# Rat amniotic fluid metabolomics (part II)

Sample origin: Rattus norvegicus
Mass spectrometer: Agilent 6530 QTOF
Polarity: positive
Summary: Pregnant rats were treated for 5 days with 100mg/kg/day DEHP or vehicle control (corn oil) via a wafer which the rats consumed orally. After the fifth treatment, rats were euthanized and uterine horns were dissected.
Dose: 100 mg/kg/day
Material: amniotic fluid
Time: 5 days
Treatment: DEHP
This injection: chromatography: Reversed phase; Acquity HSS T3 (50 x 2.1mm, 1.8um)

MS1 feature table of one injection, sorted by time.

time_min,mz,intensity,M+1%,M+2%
3.96,151.036,2.1e3,-,-
3.96,158.996,1.8e3,-,-
4.02,143.996,2.5e3,-,-
4.05,181.086,2.5e3,-,-
4.05,130.003,2.0e3,-,-
4.08,187.094,2.8e3,-,-
4.08,229.153,2.0e3,-,-
4.13,286.141,1.9e3,-,-
4.14,217.095,5.1e3,-,-
4.15,236.129,6.1e3,-,-
4.15,171.111,1.8e3,-,-
4.17,139.073,5.0e3,-,-
4.19,151.035,1.9e3,-,-
4.20,296.135,4.5e3,20,-
4.20,143.999,2.5e3,-,-
4.21,144.987,1.9e3,-,-
4.22,130.003,2.0e3,-,-
4.23,182.079,3.5e3,-,-
4.24,61.008,1.9e3,-,-
4.26,115.076,3.6e3,-,-
4.28,217.098,9.6e3,16,-
4.28,220.119,3.3e3,-,-
4.28,166.082,2.5e3,-,-
4.29,251.071,4.9e3,15,-
4.30,175.033,4.4e3,-,-
4.30,215.023,4.4e3,-,-
4.30,226.017,2.2e3,-,-
4.32,281.113,2.7e3,-,-
4.32,135.100,2.2e3,-,-
4.33,135.103,2.1e3,-,-
4.37,143.998,2.7e3,-,-
4.38,129.980,3.2e3,-,-
4.39,144.000,2.6e3,-,-
4.40,151.035,2.1e3,-,-
4.40,158.999,2.0e3,-,-
4.40,166.085,2.3e3,-,-
4.41,247.084,2.9e3,-,-
4.45,311.129,4.8e3,23,-
4.45,133.065,2.5e3,-,-
4.45,97.037,8.3e3,-,-
4.45,117.550,3.4e3,-,-
4.45,239.073,3.3e3,-,-
4.45,153.579,3.0e3,22,-
4.45,424.214,2.7e3,-,-
4.46,320.080,2.4e3,-,-
4.49,333.695,3.3e3,-,-
4.50,229.155,3.5e3,-,-
4.50,116.070,2.5e3,-,-
4.56,248.119,3.0e3,-,-
4.58,182.985,4.6e3,-,-
4.59,214.087,2.2e3,-,-
4.59,184.995,1.8e3,-,-
4.62,179.069,2.1e3,-,-
4.63,129.979,2.6e3,-,-
4.66,186.055,2.2e3,-,-
4.66,143.035,2.0e3,-,-
4.66,164.071,3.4e3,-,-
4.68,168.014,2.0e3,-,-
4.70,175.034,7.3e3,8,-
4.70,215.023,7.1e3,-,-
4.70,226.017,3.3e3,21,-
4.70,136.068,2.4e3,-,-
4.70,267.045,2.3e3,-,-
4.70,211.046,2.1e3,-,-
4.70,216.061,1.9e3,-,-
4.71,251.071,8.2e3,14,-
4.71,242.063,2.6e3,-,-
4.71,168.009,2.2e3,-,-
4.71,321.062,2.1e3,-,-
4.71,169.015,2.1e3,-,-
4.71,129.985,2.8e3,-,-
4.71,189.531,2.3e3,27,-
4.76,129.979,2.9e3,-,-
4.76,130.003,1.9e3,-,-
4.77,180.066,4.1e3,-,-
4.78,180.071,3.8e3,-,-
4.78,202.048,3.6e3,-,-
4.78,166.079,2.0e3,-,-
4.79,105.034,2.2e3,-,-
4.83,184.996,1.9e3,-,-
4.84,239.149,3.3e3,-,-
4.84,129.984,2.9e3,-,-
4.85,130.159,3.5e3,11,-
4.86,143.106,2.3e3,-,-
4.86,143.959,2.3e3,-,-
4.87,158.997,2.2e3,-,-
4.88,190.050,8.6e3,20,-
4.89,127.985,1.8e3,-,-
4.91,228.065,6.2e3,-,-
4.91,229.064,3.9e3,-,-
4.91,184.998,1.8e3,-,-
4.91,128.986,1.8e3,-,-
4.94,143.034,2.0e3,-,-
4.94,174.055,1.9e3,-,-
4.95,129.981,3.0e3,-,-
4.96,110.009,4.5e3,-,-
4.99,234.134,7.1e3,14,-
4.99,256.116,3.4e3,19,-
5.00,241.107,2.3e3,-,-
5.00,136.544,2.3e3,-,-
5.01,281.101,6.4e3,16,-
5.01,132.004,3.4e3,-,-
5.01,277.133,2.9e3,-,-
5.03,166.086,2.8e3,-,-
5.05,167.013,9.2e3,-,-
5.06,329.111,4.5e3,21,15
5.12,127.984,1.9e3,-,-
5.15,259.088,3.7e3,17,-
5.18,170.999,1.9e3,-,-
5.19,132.103,6.4e3,-,-
5.20,185.006,2.0e3,-,-
5.21,144.007,2.8e3,-,-
5.22,262.134,2.0e3,-,-
5.23,261.134,5.4e3,-,-
5.23,211.152,2.7e3,-,-
5.23,143.966,2.0e3,-,-
5.26,161.072,2.6e3,-,-
5.28,93.055,7.0e3,8,-
5.30,218.037,2.1e3,-,-
5.31,273.076,5.1e3,-,-
5.31,274.084,2.4e3,-,-
5.32,183.000,3.4e3,-,-
5.41,194.126,3.8e3,-,-
5.41,159.007,2.5e3,-,-
5.41,127.993,2.1e3,-,-
5.42,181.092,5.7e3,15,-
5.42,251.058,2.9e3,-,-
5.42,435.214,2.0e3,37,-
5.43,132.011,3.4e3,-,-
5.44,116.036,2.1e3,-,-
5.46,170.027,4.6e3,-,-
5.46,295.156,2.4e3,-,-
5.47,158.012,4.6e3,-,-
5.48,61.012,2.1e3,-,-
5.53,129.983,3.1e3,-,-
5.55,86.099,3.3e3,-,-
5.55,144.001,2.9e3,-,-
5.56,118.087,3.8e3,-,-
5.59,197.131,7.6e3,-,-
5.59,184.998,2.5e3,-,-
5.59,281.099,1.8e3,-,-
5.62,127.988,2.3e3,-,-
5.64,537.754,1.8e3,-,-
5.66,281.103,2.2e3,-,-
5.66,537.505,2.5e3,46,-
5.66,537.257,2.3e3,-,-
5.68,72.084,1.9e3,-,-
5.69,143.036,1.9e3,-,-
5.76,229.061,2.5e3,-,-
5.76,149.004,2.1e3,-,-
5.77,212.090,1.9e3,-,-
5.78,129.981,3.2e3,-,-
5.79,334.142,4.9e3,26,-
5.87,127.986,2.0e3,-,-
5.91,170.990,2.0e3,-,-
6.00,305.158,9.5e3,15,-
6.00,143.998,3.2e3,-,-
6.00,159.001,2.3e3,-,-
6.01,283.175,2.1e3,-,-
6.04,143.035,2.0e3,-,-
6.04,184.999,2.0e3,-,-
6.06,151.038,2.3e3,-,-
6.09,85.045,2.2e3,-,-
6.11,134.040,1.8e3,-,-
6.16,116.071,2.2e3,-,-
6.20,129.984,3.8e3,-,-
6.23,184.999,2.2e3,-,-
6.26,245.097,8.9e3,14,-
6.27,142.022,1.8e3,-,-
6.28,162.539,2.9e3,-,-
6.31,203.140,3.2e3,-,-
6.31,295.153,2.0e3,-,-
6.32,160.133,4.4e3,13,-
6.35,184.998,2.1e3,-,-
6.36,171.099,4.5e3,11,-
6.36,385.126,3.7e3,27,-
6.39,116.983,1.9e3,-,-
6.46,233.092,2.1e3,-,-
6.47,129.984,4.3e3,-,-
6.49,185.128,2.4e3,-,-
6.57,171.098,2.0e3,-,-
6.58,184.999,2.2e3,-,-
6.58,234.079,1.9e3,30,-
6.59,170.990,1.9e3,-,-
6.60,283.134,2.2e3,-,-
6.61,369.132,5.4e3,23,-
6.61,329.140,4.5e3,-,-
6.61,311.129,2.6e3,-,-
6.62,139.112,9.1e3,-,-
6.62,259.087,5.1e3,16,-
6.62,182.565,3.9e3,-,-
6.62,371.242,1.9e3,-,-
6.63,127.557,4.2e3,-,-
6.63,118.553,3.2e3,-,-
6.63,59.050,2.8e3,-,-
6.66,222.960,1.8e3,-,-
6.67,263.125,2.3e3,-,-
6.70,97.971,2.9e3,-,-
6.73,183.064,4.2e3,-,-
6.73,285.074,2.0e3,-,-
6.77,116.029,2.3e3,-,-
6.82,196.094,1.9e3,-,-
6.84,246.020,2.9e3,-,-
6.87,255.128,5.8e3,-,-
6.92,197.115,2.1e3,-,-
6.94,207.100,3.4e3,-,-
6.94,151.035,2.0e3,-,-
6.97,85.043,2.3e3,-,-
6.98,215.134,4.7e3,-,-
7.02,260.184,4.2e3,17,-
7.03,260.187,4.0e3,-,-
7.03,151.036,1.8e3,-,-
7.04,136.043,2.0e3,-,-
7.04,327.202,1.8e3,-,-
7.07,297.139,4.2e3,-,-
7.07,299.155,2.7e3,-,-
7.13,923.013,2.1e3,-,-
7.14,178.123,1.9e3,-,-
7.15,196.095,4.4e3,-,-
7.17,174.112,2.6e3,-,-
7.20,151.037,2.1e3,-,-
7.21,194.118,4.8e3,-,-
7.22,170.990,1.8e3,-,-
7.22,136.040,1.9e3,-,-
7.24,263.126,2.6e3,-,-
7.27,215.126,6.7e3,13,-
7.35,143.999,3.8e3,-,-
7.37,219.100,2.8e3,-,-
7.39,923.011,1.8e3,-,-
7.40,311.129,3.9e3,-,-
7.41,182.566,9.0e3,-,-
7.41,329.139,8.6e3,23,-
7.41,203.078,3.6e3,29,-
7.41,85.043,2.4e3,-,-
7.42,426.124,4.1e3,27,-
7.42,215.126,3.1e3,-,-
7.46,149.003,2.4e3,-,-
7.47,115.959,2.1e3,-,-
7.62,181.084,3.9e3,-,-
7.62,377.147,3.8e3,25,-
7.65,147.058,5.8e3,15,-
7.66,182.115,2.0e3,-,-
7.67,211.143,5.7e3,15,-
7.67,136.043,1.8e3,-,-
7.69,362.243,4.4e3,22,-
7.69,230.080,3.1e3,-,-
7.71,208.100,2.9e3,-,-
7.72,170.990,2.0e3,-,-
7.73,313.096,1.9e3,-,-
7.74,143.996,3.5e3,-,-
7.75,227.090,1.8e3,-,-
7.87,263.090,2.6e3,-,-
7.87,85.043,2.5e3,-,-
7.88,211.143,3.3e3,-,-
7.90,239.092,3.7e3,-,-
7.90,128.106,3.1e3,-,-
7.90,151.036,2.4e3,-,-
7.91,136.039,1.9e3,-,-
7.94,393.210,1.0e4,18,-
7.94,371.227,2.0e3,-,-
7.96,85.044,2.4e3,-,-
7.98,923.013,2.4e3,-,-
8.11,211.143,5.2e3,18,-
8.16,275.081,3.6e3,16,-
8.16,282.011,2.1e3,-,-
8.21,143.998,4.4e3,-,-
8.21,225.111,4.2e3,-,-
8.22,226.107,2.6e3,-,-
8.22,167.105,2.0e3,-,-
8.22,204.124,2.7e3,-,-
8.23,142.051,2.8e3,-,-
8.23,136.044,1.8e3,-,-
8.26,184.996,2.9e3,-,-
8.26,142.048,2.2e3,-,-
8.27,144.989,1.8e3,-,-
8.28,202.020,2.0e3,-,-
8.29,197.115,4.2e3,-,-
8.30,202.017,2.8e3,-,-
8.41,127.985,2.7e3,-,-
8.41,176.072,2.0e3,-,-
8.42,143.106,2.7e3,-,-
8.43,136.041,2.0e3,-,-
8.49,473.115,4.7e3,-,-
8.49,212.585,3.9e3,-,-
8.49,184.560,2.1e3,-,-
8.50,432.106,4.8e3,22,-
8.50,429.089,4.4e3,22,-
8.50,335.123,4.3e3,55,-
8.50,214.069,3.5e3,31,-
8.50,182.190,2.9e3,-,-
8.50,428.095,2.8e3,-,-
8.50,160.570,2.2e3,-,-
8.50,361.167,2.1e3,-,-
8.50,415.126,1.9e3,-,-
8.50,417.117,1.8e3,-,-
8.51,737.254,7.0e3,50,31
8.51,191.571,5.2e3,-,-
8.51,777.242,4.0e3,-,-
8.51,747.210,3.7e3,51,39
8.52,885.334,1.0e4,103,-
8.52,299.165,8.9e3,21,-
8.52,190.089,6.3e3,29,-
8.52,304.123,5.9e3,41,-
8.52,301.145,5.6e3,-,-
8.52,297.149,5.3e3,28,-
8.52,169.576,5.1e3,23,-
8.52,347.150,4.5e3,26,-
8.52,904.306,4.5e3,102,-
8.52,237.127,3.6e3,22,-
8.52,447.076,2.9e3,30,-
8.52,368.118,2.3e3,42,-
8.52,409.125,2.2e3,-,-
8.52,723.251,2.0e3,102,-
8.52,720.253,1.9e3,84,-
8.52,741.243,6.4e3,78,-
8.52,773.233,5.7e3,45,44
8.52,221.132,3.5e3,-,-
8.52,385.104,3.3e3,-,-
8.52,742.741,2.8e3,57,-
8.52,746.206,2.3e3,-,-
8.52,896.326,1.8e3,102,-
8.52,675.276,1.8e3,46,-
8.53,731.238,7.4e3,48,16
8.53,204.561,4.2e3,-,-
8.53,467.151,3.7e3,-,-
8.53,162.052,3.0e3,28,-
8.53,483.123,2.9e3,-,-
8.53,778.239,2.8e3,49,-
8.53,181.084,2.5e3,-,-
8.53,485.122,2.2e3,-,-
8.53,192.073,2.2e3,-,-
8.54,478.092,1.9e3,-,-
8.54,731.739,1.8e3,-,-
8.55,213.100,2.1e3,-,-
8.56,211.096,4.4e3,-,-
8.56,558.169,2.0e3,-,-
8.57,219.101,2.1e3,-,-
8.58,181.085,2.3e3,-,-
8.59,148.076,7.5e3,17,-
8.61,143.106,2.8e3,-,-
8.62,127.985,2.4e3,-,-
8.63,85.043,2.6e3,-,-
8.68,211.098,1.8e3,-,-
8.70,170.988,2.0e3,-,-
8.72,238.108,3.5e3,-,-
8.72,184.999,2.7e3,-,-
8.74,260.091,2.4e3,-,-
8.75,437.236,8.6e3,22,4
8.77,144.985,1.8e3,-,-
8.78,178.123,1.8e3,-,-
8.79,361.141,2.2e3,-,-
8.79,143.033,1.9e3,-,-
8.80,186.995,1.8e3,-,-
8.80,222.960,1.8e3,-,-
8.81,127.986,2.8e3,-,-
8.83,85.043,2.9e3,-,-
8.85,239.136,2.7e3,-,-
8.86,594.044,4.4e3,37,-
8.86,594.294,3.3e3,-,-
8.86,593.796,2.7e3,-,-
8.89,127.987,2.7e3,-,-
8.92,204.085,4.9e3,26,-
8.92,267.115,2.4e3,-,-
8.92,205.568,8.2e3,29,-
8.92,433.117,6.9e3,27,6
8.92,226.082,6.1e3,29,-
8.92,204.087,5.1e3,26,-
8.92,245.130,2.6e3,-,-
8.92,345.169,2.4e3,-,-
8.92,366.191,2.3e3,29,-
8.92,185.050,1.8e3,-,-
8.92,923.018,1.8e3,-,-
8.93,183.573,6.2e3,27,-
8.93,241.158,4.8e3,23,-
8.93,368.139,2.3e3,46,-
8.93,214.573,2.3e3,-,-
8.94,474.143,1.8e3,-,-
8.94,388.653,1.8e3,-,-
8.98,127.984,2.3e3,-,-
8.99,192.066,5.0e3,16,-
9.00,476.763,2.3e3,66,-
9.01,477.014,2.6e3,-,-
9.02,252.158,2.0e3,-,-
9.02,477.267,1.8e3,-,-
9.06,170.990,2.0e3,-,-
9.07,85.043,2.7e3,-,-
9.12,186.992,1.8e3,-,-
9.14,127.987,2.5e3,-,-
9.19,271.117,3.1e3,15,-
9.24,186.996,1.9e3,-,-
9.26,128.988,2.9e3,-,-
9.26,178.123,1.8e3,-,-
9.28,321.096,3.7e3,15,-
9.28,189.548,2.5e3,-,-
9.29,239.133,1.9e3,-,-
9.31,168.983,1.9e3,-,-
9.32,184.996,2.9e3,-,-
9.32,923.013,2.1e3,-,-
9.34,184.993,3.4e3,-,-
9.35,227.127,2.2e3,-,-
